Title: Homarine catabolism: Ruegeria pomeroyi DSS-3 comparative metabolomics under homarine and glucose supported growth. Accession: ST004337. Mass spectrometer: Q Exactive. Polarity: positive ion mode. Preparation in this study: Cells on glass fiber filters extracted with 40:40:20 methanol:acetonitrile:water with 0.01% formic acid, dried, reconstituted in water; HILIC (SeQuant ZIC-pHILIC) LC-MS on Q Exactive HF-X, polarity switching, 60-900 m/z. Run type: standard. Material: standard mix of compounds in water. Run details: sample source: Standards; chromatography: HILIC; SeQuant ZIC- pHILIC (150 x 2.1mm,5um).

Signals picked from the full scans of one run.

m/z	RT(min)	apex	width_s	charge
136.0758	15.51	3.0e4	40	-
492.3235	15.53	2.7e4	28	-
136.9463	15.53	2.2e4	115	-
188.1282	15.53	2.1e4	73	-
141.0005	15.54	7.0e4	139	-
107.0608	15.54	2.6e4	25	-
199.1806	15.56	2.2e4	50	-
210.0584	15.57	2.1e4	23	-
86.0970	15.59	1.0e5	26	-
165.0638	15.59	5.3e4	13	-
439.9948	15.59	2.8e4	13	-
128.9536	15.61	9.5e4	386	-
212.0741	15.62	4.5e4	22	-
234.0770	15.67	2.1e4	52	-
140.0213	15.70	7.3e4	60	-
94.5461	15.72	6.4e4	26	-
165.0304	15.75	2.7e4	73	-
128.1072	15.75	2.1e4	120	-
106.0867	15.76	7.1e4	141	-
122.0715	15.76	5.5e4	56	-
140.0670	15.78	2.4e4	78	-
95.0496	15.79	4.2e4	28	-
210.0724	15.79	2.5e4	16	-
331.0110	15.83	2.1e4	29	-
345.9158	15.87	2.2e4	66	-
111.0808	15.89	2.3e4	102	-
122.0065	15.92	2.5e5	67	-
179.0105	15.92	2.6e4	6	-
211.1693	15.92	2.4e4	77	-
135.0475	15.93	8.4e4	21	-
73.5325	15.97	3.2e4	61	-
223.0390	15.97	2.2e4	24	-
94.5458	15.98	6.2e4	22	-
63.0642	16.00	7.1e4	37	-
105.0427	16.00	6.7e4	17	-
143.0666	16.00	3.3e4	35	-
166.0825	16.14	2.2e4	35	-
95.0496	16.15	4.1e4	17	-
275.0910	16.17	2.1e4	99	-
125.1074	16.18	2.5e4	12	-
